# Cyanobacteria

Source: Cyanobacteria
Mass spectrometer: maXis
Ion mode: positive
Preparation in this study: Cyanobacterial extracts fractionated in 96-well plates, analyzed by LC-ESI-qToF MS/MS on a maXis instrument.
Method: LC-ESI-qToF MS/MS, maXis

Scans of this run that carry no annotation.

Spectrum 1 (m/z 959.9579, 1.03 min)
727.6569 | 594
729.0857 | 696
797.5891 | 667
804.0887 | 638
815.1372 | 797
819.2166 | 507
831.1024 | 768
859.2098 | 536
877.1307 | 594
921.0684 | 507
959.9658 | 10000

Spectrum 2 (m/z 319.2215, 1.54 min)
64.0621 | 755
124.9495 | 681
147.9475 | 718
161.0991 | 700
162.9742 | 10000
163.1111 | 792
164.9753 | 829
166.9950 | 976
179.9742 | 1142
180.9844 | 2284
183.9178 | 718
190.9585 | 737
197.9857 | 792
198.9972 | 718
208.9660 | 1013
240.9853 | 5415
241.9914 | 1473
258.9957 | 1418
260.9886 | 737
317.1516 | 773
317.2048 | 1142
319.2234 | 847

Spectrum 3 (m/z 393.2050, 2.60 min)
113.1339 | 856
149.0245 | 663
167.0314 | 649
221.0147 | 737
239.0904 | 575
239.9190 | 797
245.0855 | 620
260.9410 | 693
264.0463 | 856
279.9245 | 605
291.1399 | 620
301.8835 | 649
312.8570 | 546
314.9375 | 531
335.3881 | 737
351.0353 | 797
357.8548 | 663
358.3181 | 531
371.0271 | 561
378.0758 | 856
391.2495 | 575
393.2100 | 10000

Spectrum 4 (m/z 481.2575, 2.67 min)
185.0347 | 266
190.8710 | 235
220.9053 | 229
226.1509 | 240
254.1381 | 255
295.8829 | 219
317.1525 | 266
323.3390 | 224
334.4084 | 313
356.4332 | 240
373.4040 | 261
390.3960 | 266
394.2710 | 235
396.0197 | 261
397.7444 | 235
420.8912 | 250
422.2029 | 250
441.8808 | 282
461.3141 | 276
470.5160 | 282
479.2852 | 370
481.2630 | 10000

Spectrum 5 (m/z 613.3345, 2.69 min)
191.1046 | 551
334.6592 | 500
370.8811 | 576
414.2129 | 500
421.8876 | 676
460.8306 | 438
474.9262 | 551
496.7793 | 538
509.9876 | 551
517.1138 | 438
522.8685 | 450
533.9849 | 488
545.0623 | 638
551.8394 | 676
553.8469 | 688
570.2952 | 488
593.4731 | 726
607.0384 | 613
611.2965 | 776
611.3425 | 526
613.3400 | 10000

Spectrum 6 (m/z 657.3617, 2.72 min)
180.8939 | 685
231.1011 | 842
418.9734 | 822
453.2268 | 881
456.9887 | 803
470.8302 | 763
500.0179 | 743
509.7174 | 998
512.4801 | 861
522.7724 | 704
523.9471 | 803
536.0247 | 1135
548.8086 | 1272
585.1431 | 803
587.6106 | 704
600.9529 | 724
654.3482 | 978
655.3639 | 704
657.3630 | 10000

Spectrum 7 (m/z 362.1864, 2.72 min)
144.0781 | 5843
155.0959 | 6630
164.9183 | 5057
167.0851 | 4720
177.1115 | 4943
194.7701 | 5620
199.1192 | 5843
200.0129 | 5057
206.9885 | 5170
228.8887 | 7307
229.8080 | 4493
260.1149 | 5957
276.1011 | 4493
278.0358 | 4607
280.9973 | 4607
281.1341 | 5170
281.8988 | 5957
285.9937 | 4943
294.1082 | 4493
351.1996 | 10000
360.1847 | 5280
360.3207 | 5280

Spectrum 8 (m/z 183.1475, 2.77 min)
56.9319 | 872
101.0006 | 833
106.9607 | 1047
107.9799 | 969
115.9691 | 1027
116.9292 | 911
124.9832 | 1085
127.0185 | 1066
130.9742 | 892
140.0575 | 892
140.9965 | 872
141.9583 | 2384
143.8467 | 911
144.9876 | 1221
154.0767 | 853
156.1384 | 10000
157.1417 | 1454
159.0074 | 2673
163.9488 | 833
167.9510 | 892
174.9768 | 872
183.1514 | 2810

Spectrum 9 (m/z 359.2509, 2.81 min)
95.0832 | 733
96.0892 | 733
101.9569 | 817
134.9774 | 1017
140.1075 | 817
156.0990 | 733
156.1413 | 883
169.1212 | 1100
186.1510 | 1216
187.1510 | 1000
214.1440 | 1250
246.1704 | 3367
247.2116 | 867
253.9283 | 900
279.2021 | 817
283.7801 | 733
299.2299 | 750
300.7707 | 733
325.1124 | 1033
340.0949 | 733
356.7784 | 1033
359.2547 | 10000

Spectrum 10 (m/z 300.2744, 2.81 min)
107.0491 | 466
130.0759 | 435
140.1414 | 859
154.0814 | 445
160.0702 | 435
162.9740 | 518
168.9608 | 569
174.0537 | 549
179.9623 | 445
180.0999 | 435
190.0171 | 435
206.8140 | 445
220.9386 | 538
223.9445 | 486
253.0759 | 486
255.1476 | 476
263.7276 | 662
275.1133 | 486
275.9756 | 445
280.9107 | 569
285.1295 | 549
300.2773 | 10000

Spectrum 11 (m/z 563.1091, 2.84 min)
133.0848 | 660
182.0280 | 630
217.9685 | 616
264.0320 | 1261
265.1693 | 676
339.1669 | 766
359.4260 | 646
359.6864 | 660
360.0715 | 646
362.9398 | 676
364.0791 | 976
373.1611 | 735
376.1736 | 706
389.8173 | 901
434.1234 | 3665
435.1248 | 1487
449.8732 | 660
469.1605 | 796
499.1362 | 691
528.4991 | 676
560.2396 | 660
563.1141 | 10000

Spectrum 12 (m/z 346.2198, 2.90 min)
102.0560 | 582
132.0650 | 582
149.0657 | 498
158.1188 | 706
174.0754 | 1921
179.9796 | 540
206.8998 | 509
214.0022 | 540
230.1371 | 4485
231.1409 | 1080
233.2908 | 498
240.2362 | 498
250.9936 | 571
260.9309 | 623
267.1000 | 800
269.0694 | 561
271.0252 | 498
285.1093 | 2617
286.1014 | 831
286.1994 | 1059
331.1510 | 529
346.2226 | 10000

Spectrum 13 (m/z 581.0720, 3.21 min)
135.1200 | 593
170.0777 | 618
261.1723 | 655
264.0297 | 606
280.1707 | 606
296.6808 | 692
397.3788 | 680
403.9681 | 618
441.6836 | 692
447.7400 | 630
452.0894 | 1842
453.0112 | 655
454.0854 | 939
454.1186 | 680
462.7723 | 655
491.8542 | 668
505.1897 | 680
515.1423 | 668
547.1246 | 593
551.2456 | 618
578.1118 | 606
581.0784 | 10000

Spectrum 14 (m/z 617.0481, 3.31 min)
196.0376 | 1395
224.0741 | 2495
242.0786 | 1163
257.1577 | 1121
263.1349 | 1121
326.4058 | 1226
335.0817 | 1332
397.0934 | 1163
397.8578 | 1311
452.0376 | 1268
452.0891 | 7739
453.0940 | 1375
454.1003 | 1479
482.8955 | 1226
497.9645 | 1121
538.1010 | 1205
562.7726 | 1141
581.0804 | 5752
582.0825 | 2305
583.0768 | 2917
614.0315 | 1205
617.0554 | 10000

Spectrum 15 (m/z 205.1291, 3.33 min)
83.0228 | 632
101.9449 | 647
102.0937 | 956
121.0627 | 691
122.0612 | 721
129.0610 | 779
142.9791 | 647
151.1508 | 647
162.0202 | 853
162.0785 | 750
162.9755 | 1647
165.1369 | 691
173.0968 | 691
176.0076 | 691
178.1222 | 3472
179.1277 | 1235
180.0413 | 912
181.1218 | 662
184.0559 | 706
196.1281 | 676
203.1072 | 794
205.1316 | 10000

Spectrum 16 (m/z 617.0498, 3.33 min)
178.0785 | 916
196.0475 | 1157
214.0899 | 1053
223.0015 | 984
224.0708 | 1365
239.0565 | 847
365.3634 | 1002
394.0453 | 1243
416.1069 | 1226
452.0891 | 4111
453.0976 | 1624
454.0855 | 4094
455.0811 | 933
456.0921 | 881
461.3052 | 1088
481.0212 | 864
561.0461 | 881
581.0802 | 10000
582.0797 | 2678
583.0815 | 4180
584.0847 | 984
617.0555 | 5957

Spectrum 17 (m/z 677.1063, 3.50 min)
193.1242 | 665
198.0536 | 753
211.9982 | 1108
214.0581 | 842
221.9272 | 694
388.1304 | 665
400.0651 | 1802
426.1044 | 650
452.1272 | 6011
454.1247 | 3457
469.5196 | 665
515.2744 | 812
525.7679 | 783
557.2443 | 827
563.8742 | 827
581.1095 | 783
587.8101 | 679
612.7312 | 679
641.1346 | 3235
642.1379 | 945
643.1385 | 1196
677.1123 | 10000

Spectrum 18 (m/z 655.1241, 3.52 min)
90.0477 | 759
170.0369 | 836
172.0048 | 1544
178.0296 | 1975
183.1094 | 772
190.0161 | 1646
196.0441 | 5151
198.0366 | 1304
209.0299 | 1127
214.0516 | 1481
215.0563 | 988
224.0719 | 2632
226.0743 | 886
242.0826 | 2494
243.0934 | 1050
292.0372 | 747
414.0555 | 1000
416.0442 | 975
468.1188 | 1595
583.0707 | 836
585.0701 | 911
655.1298 | 10000

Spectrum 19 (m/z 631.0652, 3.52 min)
165.1539 | 966
179.1452 | 986
347.0419 | 1105
352.0519 | 1124
394.0385 | 1835
396.0440 | 2130
427.0752 | 966
466.1045 | 6035
467.1101 | 3157
468.1044 | 4575
494.6661 | 986
523.0444 | 986
525.0338 | 1046
551.8306 | 908
565.4818 | 1046
567.7653 | 927
572.9701 | 1006
576.0566 | 1144
595.0950 | 6313
596.1002 | 3530
597.0907 | 5068
631.0734 | 10000

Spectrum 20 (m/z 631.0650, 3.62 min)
236.0381 | 261
278.0420 | 595
394.0479 | 975
395.0512 | 301
396.0478 | 406
397.0427 | 311
407.0302 | 423
425.0478 | 264
466.1062 | 4253
467.1070 | 1235
468.1040 | 1381
469.1038 | 284
479.0509 | 307
523.0303 | 608
524.0282 | 274
551.0979 | 331
595.0936 | 6772
596.0946 | 2203
597.0922 | 2372
598.0925 | 562
599.0762 | 340
631.0727 | 10000

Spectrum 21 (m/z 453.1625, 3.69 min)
209.9142 | 8139
219.2077 | 8988
253.1270 | 6950
254.1096 | 7799
262.8802 | 9321
280.9512 | 8139
322.1949 | 7799
328.1273 | 7459
332.0469 | 7459
367.0281 | 7289
372.8760 | 7120
375.1599 | 9151
376.8875 | 8309
377.2638 | 9830
380.6811 | 10000
381.9053 | 7120
401.4924 | 8478
410.8421 | 8139
411.1363 | 9490
411.2295 | 8309
427.0219 | 8309
451.3401 | 8139

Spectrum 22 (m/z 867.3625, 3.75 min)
318.1600 | 447
354.3284 | 399
356.2304 | 409
381.0540 | 456
422.1089 | 504
437.2011 | 675
453.1676 | 10000
454.1724 | 2812
455.1653 | 1930
456.1732 | 409
460.2205 | 428
626.7026 | 504
627.1611 | 390
633.1765 | 409
745.7651 | 485
754.3882 | 418
755.5312 | 466
771.7225 | 409
789.7234 | 456
793.7051 | 399
795.7530 | 447
825.4785 | 399

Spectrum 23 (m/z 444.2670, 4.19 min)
135.0531 | 601
180.0628 | 649
181.0721 | 992
182.0781 | 601
215.1513 | 711
248.1172 | 1030
292.1459 | 1140
304.1501 | 1960
305.1611 | 698
306.1504 | 601
309.2382 | 576
318.1700 | 883
344.1930 | 625
345.8751 | 760
353.6992 | 723
358.0620 | 637
364.1359 | 698
399.2304 | 649
426.2642 | 784
442.2534 | 1091
442.3118 | 797
444.2716 | 10000

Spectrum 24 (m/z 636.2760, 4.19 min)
282.0665 | 775
288.8759 | 812
296.0815 | 867
337.1115 | 867
374.1775 | 922
390.0995 | 886
401.0817 | 996
419.1862 | 775
421.1934 | 775
447.2354 | 1088
455.1535 | 904
464.4185 | 941
468.0886 | 886
486.4319 | 1144
496.9351 | 812
509.1815 | 849
530.1967 | 978
531.2258 | 941
532.7639 | 830
540.4031 | 812
580.2823 | 941
636.2827 | 10000

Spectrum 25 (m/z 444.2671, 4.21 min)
181.0708 | 1081
193.9270 | 774
194.0767 | 774
235.1224 | 758
239.0629 | 806
260.9315 | 823
266.8806 | 823
274.1378 | 774
275.1454 | 919
276.9623 | 806
281.0013 | 758
292.1576 | 1500
304.1505 | 1049
307.1384 | 806
318.1706 | 1064
348.9727 | 887
367.8788 | 790
426.2575 | 1581
427.2617 | 1177
430.2771 | 1097
442.2472 | 887
444.2711 | 10000

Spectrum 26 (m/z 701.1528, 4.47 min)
359.0806 | 1615
383.0963 | 531
455.6632 | 562
505.1657 | 625
522.1276 | 781
543.8647 | 531
545.4672 | 573
547.2955 | 615
563.1490 | 2291
565.1480 | 1354
607.1420 | 2812
608.1456 | 1469
609.1432 | 1406
610.1462 | 521
665.1840 | 3364
666.1887 | 1646
667.1799 | 1740
668.1834 | 740
684.0446 | 542
693.9863 | 521
699.4340 | 604
701.1626 | 10000

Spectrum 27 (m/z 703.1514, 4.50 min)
315.0765 | 1065
359.0770 | 2180
379.0801 | 1464
422.1249 | 999
547.2951 | 915
549.7609 | 932
563.1577 | 2279
563.2119 | 948
564.1602 | 1048
566.1357 | 1132
604.4131 | 898
607.1345 | 3044
607.2789 | 882
608.1444 | 1814
609.1467 | 1581
610.1313 | 1015
635.3609 | 1348
665.1823 | 3594
666.1882 | 1581
667.1865 | 3062
701.1567 | 8003
703.1566 | 10000

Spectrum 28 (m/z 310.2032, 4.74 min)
121.0614 | 977
147.1186 | 1317
149.0945 | 2903
150.1028 | 807
152.0830 | 723
165.1307 | 793
167.1044 | 1063
176.1107 | 723
192.1515 | 793
194.1206 | 1416
206.1221 | 694
211.1297 | 737
214.9235 | 666
214.9877 | 822
230.9562 | 1091
231.0923 | 652
235.1299 | 10000
244.9389 | 793
268.1932 | 991
291.1952 | 878
291.2416 | 878
295.0513 | 822

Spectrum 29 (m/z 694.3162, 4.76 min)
145.1002 | 865
221.0413 | 989
370.1228 | 795
476.0753 | 760
509.3050 | 831
514.3706 | 848
529.2780 | 813
539.0897 | 795
574.9296 | 831
575.0202 | 813
575.5167 | 883
578.9883 | 901
583.0853 | 989
584.8215 | 831
591.7729 | 813
604.3399 | 989
608.1180 | 760
608.2560 | 1395
608.6433 | 1096
662.3010 | 2102
663.2979 | 1326
694.3228 | 10000

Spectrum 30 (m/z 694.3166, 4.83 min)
288.9166 | 176
401.1301 | 381
453.1570 | 439
486.3486 | 159
520.7643 | 156
528.7703 | 166
557.0911 | 182
559.0073 | 169
576.1523 | 163
576.2242 | 840
577.2178 | 713
602.7610 | 166
603.8072 | 176
608.2495 | 680
609.2624 | 238
635.3218 | 159
662.3000 | 4458
663.2984 | 908
664.2902 | 364
665.3100 | 159
666.3284 | 221
694.3245 | 10000

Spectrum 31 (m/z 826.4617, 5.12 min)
371.2380 | 677
482.2662 | 586
488.3196 | 833
514.8041 | 703
532.3118 | 911
533.3263 | 1055
550.3163 | 886
623.3338 | 742
625.2138 | 820
647.3411 | 599
647.3734 | 820
648.3979 | 573
666.4143 | 573
677.8329 | 573
704.9081 | 586
715.8887 | 638
732.8528 | 560
733.2839 | 625
740.0471 | 651
753.7430 | 586
769.6337 | 742
826.4713 | 10000

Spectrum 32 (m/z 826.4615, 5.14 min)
226.9450 | 452
227.7913 | 442
290.1830 | 501
334.1245 | 540
371.2354 | 452
446.2928 | 481
490.2727 | 560
504.3093 | 471
509.8217 | 589
532.3107 | 1798
533.3221 | 845
550.3284 | 1012
551.3310 | 442
578.7537 | 471
635.7529 | 570
648.4058 | 462
668.3372 | 501
682.2444 | 462
695.6018 | 481
768.7118 | 550
784.4576 | 638
826.4728 | 10000

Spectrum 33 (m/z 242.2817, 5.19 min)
116.0914 | 485
135.1156 | 706
139.1006 | 568
152.0798 | 526
160.9960 | 637
162.9747 | 1814
166.9904 | 540
174.0251 | 485
180.9774 | 540
187.1607 | 665
198.1376 | 679
198.9902 | 886
199.1952 | 540
201.0196 | 1011
201.0845 | 526
206.0224 | 512
211.0628 | 609
223.2813 | 665
229.0639 | 776
237.0271 | 568
240.1412 | 512
242.2833 | 10000

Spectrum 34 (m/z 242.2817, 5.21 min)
107.9656 | 629
129.0522 | 510
131.9739 | 534
133.0645 | 558
134.9791 | 581
139.0724 | 463
145.0956 | 475
162.9720 | 1187
174.8164 | 735
180.9899 | 486
181.0819 | 463
182.0366 | 427
182.9965 | 427
192.9887 | 498
195.1736 | 581
197.0186 | 546
197.9859 | 605
201.0845 | 475
222.0874 | 439
223.1624 | 439
240.0672 | 463
242.2847 | 10000

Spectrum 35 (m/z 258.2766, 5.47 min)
101.9490 | 521
101.9651 | 572
117.0907 | 610
130.9993 | 661
162.9235 | 534
162.9785 | 597
175.9232 | 584
179.9693 | 623
180.1322 | 546
189.0058 | 584
194.9094 | 534
209.0932 | 661
214.1192 | 661
215.9959 | 648
216.0602 | 610
217.1118 | 699
224.1564 | 788
227.1491 | 648
243.9248 | 686
256.2649 | 546
256.3029 | 1105
258.2789 | 10000

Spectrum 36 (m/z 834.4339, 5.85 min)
161.0621 | 668
353.1198 | 590
373.2699 | 577
381.1243 | 708
413.2626 | 603
551.2820 | 590
552.2990 | 616
597.2617 | 852
598.3087 | 682
606.2801 | 590
670.7176 | 564
672.7396 | 564
681.2998 | 577
694.3160 | 2045
744.6630 | 603
746.0921 | 577
757.1906 | 577
772.8517 | 551
784.0075 | 642
788.4553 | 564
813.0493 | 590
834.4432 | 10000

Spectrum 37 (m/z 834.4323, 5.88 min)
226.9543 | 634
250.1184 | 958
306.1522 | 563
365.2954 | 634
380.0058 | 704
401.2374 | 690
435.1626 | 831
441.2788 | 577
542.2603 | 606
563.2599 | 577
605.5888 | 648
637.7372 | 577
680.3904 | 662
694.3147 | 1648
735.8360 | 577
746.8582 | 648
753.6781 | 620
753.7546 | 1113
767.8243 | 746
779.3383 | 591
832.4449 | 634
834.4402 | 10000

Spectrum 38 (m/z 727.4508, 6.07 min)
113.0621 | 340
155.0443 | 356
226.9513 | 632
260.1507 | 379
271.1538 | 316
432.8408 | 395
446.2261 | 435
447.2147 | 371
571.2902 | 387
577.2615 | 458
587.7764 | 340
604.3211 | 332
622.7802 | 348
638.6978 | 356
641.7596 | 450
649.2890 | 387
649.5781 | 356
659.4203 | 387
685.4409 | 332
723.5067 | 371
724.4138 | 316
727.4567 | 10000

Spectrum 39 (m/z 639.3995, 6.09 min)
171.0659 | 575
199.0943 | 588
215.0910 | 680
226.9545 | 536
244.1335 | 536
297.0726 | 588
299.7543 | 562
302.8809 | 523
316.1437 | 575
331.1776 | 967
372.8587 | 536
455.3369 | 680
499.2991 | 536
500.1711 | 837
523.1249 | 588
524.8881 | 627
529.2838 | 497
619.4205 | 497
625.9614 | 536
633.5931 | 784
636.1564 | 510
639.4065 | 10000

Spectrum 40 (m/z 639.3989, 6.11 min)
172.9612 | 8518
196.9128 | 7591
214.0119 | 7591
226.9487 | 7591
271.1509 | 7964
315.1573 | 8146
350.1829 | 8146
457.2504 | 8146
457.2844 | 8518
490.2903 | 10000
496.8654 | 9441
506.8571 | 9069
511.1452 | 8146
553.2891 | 8518
553.3384 | 8704
554.3275 | 8704
555.7803 | 8518
573.3860 | 9255
580.8112 | 9069
583.4427 | 7964
593.8777 | 8332
607.4084 | 8146

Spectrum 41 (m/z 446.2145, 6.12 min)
178.1215 | 588
214.0090 | 556
248.8331 | 604
273.1538 | 572
276.0958 | 699
301.1413 | 556
319.8777 | 572
367.2081 | 620
371.7530 | 604
372.9320 | 684
374.2711 | 1971
375.2792 | 604
390.8846 | 779
395.8820 | 843
398.8457 | 715
399.8520 | 875
401.1638 | 779
410.2453 | 10000
411.2495 | 2974
412.2405 | 3403
413.2422 | 1829
446.2149 | 2910

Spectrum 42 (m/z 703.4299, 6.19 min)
101.0028 | 1403
206.0882 | 1149
220.1689 | 1770
305.2407 | 1218
332.2141 | 1426
362.9220 | 1724
385.2267 | 1035
410.2296 | 1471
427.2823 | 3289
428.3073 | 2690
429.2948 | 1058
452.3898 | 1149
467.3316 | 1011
542.3554 | 2046
543.3542 | 1678
599.3362 | 1104
612.2144 | 1058
624.8113 | 1196
658.0056 | 1127
665.7270 | 1127
701.3468 | 1104
703.4387 | 10000

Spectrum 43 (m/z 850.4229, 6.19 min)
158.9722 | 936
226.9334 | 1073
254.1638 | 936
332.8638 | 1005
369.2318 | 1073
371.1953 | 1438
408.1602 | 1096
467.2807 | 913
484.2776 | 1119
510.9196 | 867
553.9138 | 845
618.2948 | 1073
632.3360 | 959
643.2632 | 1165
666.0043 | 845
690.2904 | 1005
694.3248 | 1553
701.1782 | 1005
718.5068 | 845
743.7888 | 1027
762.6276 | 867
850.4318 | 10000

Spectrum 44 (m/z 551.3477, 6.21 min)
147.0658 | 275
155.0667 | 240
186.0924 | 293
200.1009 | 246
213.1856 | 240
215.0874 | 246
239.0447 | 293
288.9247 | 258
293.2429 | 246
354.0816 | 322
358.1982 | 293
362.8160 | 252
376.6885 | 246
397.1658 | 252
412.8703 | 258
431.8521 | 234
461.1652 | 322
465.2391 | 264
507.1120 | 252
508.4350 | 275
525.9281 | 252
551.3555 | 10000

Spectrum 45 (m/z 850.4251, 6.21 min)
143.0508 | 6865
357.1518 | 8062
371.1896 | 10000
372.1826 | 7314
389.1705 | 6416
474.3538 | 7163
485.2788 | 5820
549.8042 | 8062
552.1494 | 5972
562.7504 | 5820
651.7768 | 9849
727.0612 | 6118
744.3210 | 6270
754.7173 | 9551
755.7632 | 5820
756.6267 | 6270
807.9871 | 6118
808.1196 | 6118
812.0169 | 7910
821.1915 | 5674
841.8455 | 5972
848.3905 | 7910

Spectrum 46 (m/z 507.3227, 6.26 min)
89.0703 | 276
155.0698 | 282
184.1049 | 264
199.0972 | 300
260.1256 | 241
274.9823 | 241
284.0561 | 311
286.1901 | 258
288.9320 | 294
334.3181 | 253
344.1641 | 247
383.8999 | 264
390.9198 | 247
413.0727 | 294
429.2340 | 276
432.8620 | 241
436.3597 | 253
455.2903 | 358
463.4891 | 253
486.2265 | 247
504.3820 | 247
507.3285 | 10000

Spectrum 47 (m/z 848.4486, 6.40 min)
182.0636 | 266
210.0472 | 249
257.1074 | 266
336.1828 | 249
546.5145 | 249
551.2662 | 417
579.2480 | 342
580.2585 | 293
597.2649 | 342
598.3284 | 260
639.2836 | 358
694.3227 | 4458
695.3274 | 1405
696.3281 | 635
723.7234 | 282
734.5147 | 260
761.7377 | 342
762.4465 | 260
767.8638 | 255
772.3541 | 249
808.0080 | 325
848.4594 | 10000

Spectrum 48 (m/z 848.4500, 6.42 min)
125.0949 | 246
128.1091 | 278
133.9800 | 278
159.0853 | 252
182.0651 | 262
226.9568 | 246
401.4257 | 284
408.9413 | 246
505.2767 | 246
534.7932 | 236
551.2552 | 696
597.2536 | 252
597.2861 | 273
666.2776 | 343
694.3243 | 4163
695.3274 | 1119
696.3244 | 364
750.3504 | 241
781.5863 | 338
807.9910 | 594
827.0664 | 268
848.4591 | 10000

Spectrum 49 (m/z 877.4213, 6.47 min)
229.0823 | 4882
230.9931 | 6276
246.9685 | 6045
289.1911 | 4535
317.1425 | 5000
330.3524 | 4417
349.2221 | 5696
372.2557 | 4651
412.2847 | 5000
414.2020 | 4535
420.9001 | 5346
435.2270 | 10000
436.2337 | 4651
437.2017 | 5231
584.4331 | 4882
612.7418 | 4766
728.6525 | 6045
739.3991 | 5115
791.4371 | 5927
809.4482 | 4766
810.4790 | 5115
857.4163 | 4766

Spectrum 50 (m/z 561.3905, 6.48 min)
99.0442 | 223
184.9999 | 214
288.9208 | 283
293.1719 | 10000
294.1764 | 1355
294.2242 | 227
295.1780 | 266
407.6700 | 214
521.0059 | 257
561.3950 | 1432

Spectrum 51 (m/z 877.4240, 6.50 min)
293.1737 | 509
309.2459 | 479
349.2361 | 1283
419.0771 | 479
422.8912 | 774
435.2260 | 529
459.2442 | 428
470.2192 | 448
481.2261 | 479
502.1497 | 479
521.1469 | 550
557.4706 | 428
582.3470 | 519
649.3304 | 591
658.1135 | 438
697.8311 | 489
752.3959 | 550
773.3616 | 550
793.0430 | 499
809.4251 | 621
855.4945 | 448
877.4368 | 10000

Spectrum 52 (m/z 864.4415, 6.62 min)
107.9658 | 403
353.1277 | 336
386.2110 | 545
444.2112 | 396
484.2015 | 336
485.1874 | 493
488.8857 | 344
498.2970 | 545
498.7972 | 359
499.3036 | 553
504.3422 | 418
593.2778 | 560
615.7612 | 493
679.6342 | 508
708.3253 | 762
713.4062 | 388
743.3484 | 463
797.3785 | 403
807.3928 | 336
836.6752 | 381
862.4741 | 2659
864.4495 | 10000

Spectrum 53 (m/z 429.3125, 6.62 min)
132.9936 | 4865
158.9637 | 6487
182.0611 | 5267
187.0033 | 5000
226.9510 | 10000
272.2041 | 6622
282.9002 | 4730
302.9020 | 6487
315.1646 | 5677
315.1972 | 4865
316.1971 | 5402
330.8521 | 5537
351.2341 | 5132
351.8871 | 6352
382.1630 | 7026
396.0208 | 8106
409.9521 | 5812
413.2955 | 5537
419.2933 | 5267

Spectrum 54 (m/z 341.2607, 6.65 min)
106.0839 | 1392
121.0281 | 581
131.0087 | 596
133.0601 | 734
182.1148 | 627
212.1033 | 551
234.1804 | 688
264.1279 | 566
272.9401 | 612
275.1013 | 872
278.0803 | 627
283.2518 | 581
283.8919 | 856
293.2020 | 718
295.1344 | 596
296.3358 | 551
321.2639 | 612
325.1928 | 612
328.9073 | 780
341.2657 | 10000

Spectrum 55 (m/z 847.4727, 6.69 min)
124.1151 | 1383
134.0962 | 1383
221.1781 | 1352
293.1380 | 2358
367.1890 | 1383
371.1584 | 1572
577.2843 | 2736
578.2787 | 1383
595.3044 | 1352
646.7617 | 1352
692.3387 | 1604
694.3409 | 2264
751.6536 | 1415
752.6961 | 1352
807.9819 | 1761
815.4725 | 1604
842.5270 | 1415
843.4765 | 10000
844.2327 | 1667
844.4751 | 5156
845.4814 | 1792
847.4828 | 5973

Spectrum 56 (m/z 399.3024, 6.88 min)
121.0981 | 889
175.9553 | 933
176.2115 | 911
181.0393 | 978
190.0282 | 1000
216.1661 | 1067
225.1115 | 1844
225.8825 | 911
267.1934 | 978
283.0340 | 822
283.9187 | 845
287.1203 | 867
289.2048 | 1067
300.9238 | 867
335.2104 | 1089
356.8099 | 933
361.2410 | 1089
364.8929 | 845
378.1272 | 1222
379.3240 | 933
397.2383 | 911
399.3066 | 10000

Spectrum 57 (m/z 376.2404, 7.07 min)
145.9507 | 424
186.0792 | 337
188.0172 | 346
207.0985 | 432
229.0436 | 354
246.1439 | 458
264.1186 | 346
267.1969 | 337
270.9514 | 346
288.9344 | 432
295.3467 | 354
302.8918 | 372
308.9139 | 354
316.2260 | 354
355.2218 | 406
358.0370 | 450
365.8897 | 389
373.2592 | 450
374.1937 | 441
374.2216 | 994
374.2601 | 1313
376.2456 | 10000

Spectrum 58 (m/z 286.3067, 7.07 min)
76.0630 | 361
144.9738 | 361
220.9387 | 391
224.8997 | 352
257.2451 | 586
264.1314 | 469
267.2685 | 420
268.2982 | 381
268.9534 | 430
278.9741 | 430
281.9004 | 361
284.3297 | 2500
286.3109 | 10000

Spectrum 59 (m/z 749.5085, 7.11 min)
226.9579 | 646
228.8839 | 298
242.9227 | 283
278.2034 | 269
350.8764 | 283
381.1834 | 276
404.8947 | 283
433.2313 | 283
435.2885 | 298
462.2695 | 312
474.3028 | 291
480.3425 | 276
508.1938 | 291
599.2889 | 334
616.8387 | 298
628.2352 | 305
635.7403 | 363
636.2623 | 312
672.8960 | 399
674.7352 | 283
733.4808 | 312
749.5168 | 10000

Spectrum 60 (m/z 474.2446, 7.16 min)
109.0315 | 851
153.0882 | 886
161.0572 | 833
207.0614 | 1129
225.0777 | 1510
257.9511 | 1042
281.1474 | 833
287.0027 | 851
287.3264 | 781
307.2023 | 781
325.1645 | 798
386.8152 | 833
402.0603 | 903
402.2984 | 9131
403.3040 | 2396
425.4866 | 886
436.9387 | 781
438.2758 | 10000
439.2720 | 5312
440.2803 | 1945
441.2867 | 1858
474.2509 | 4583

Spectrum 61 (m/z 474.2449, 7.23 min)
402.2979 | 2029
403.3032 | 397
438.2748 | 10000
439.2787 | 2201
440.2711 | 2581
441.2767 | 646
474.2519 | 2339

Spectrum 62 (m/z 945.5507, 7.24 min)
199.1003 | 9054
280.8922 | 9241
409.2798 | 8681
429.2141 | 6789
438.2675 | 8488
455.2699 | 6789
476.2533 | 8301
490.2821 | 7735
492.3070 | 7548
493.1773 | 7169
656.6703 | 7169
696.2031 | 8867
740.6728 | 7169
813.4797 | 8488
818.7476 | 9807
824.7095 | 10000
834.5179 | 6982
873.1958 | 7169
897.5468 | 7548
901.6000 | 7735
932.0684 | 6982
943.9933 | 9434

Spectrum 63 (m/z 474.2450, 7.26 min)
400.2912 | 242
402.2961 | 1282
438.2750 | 10000
439.2772 | 3130
440.2717 | 3215
441.2725 | 724
474.2517 | 3018
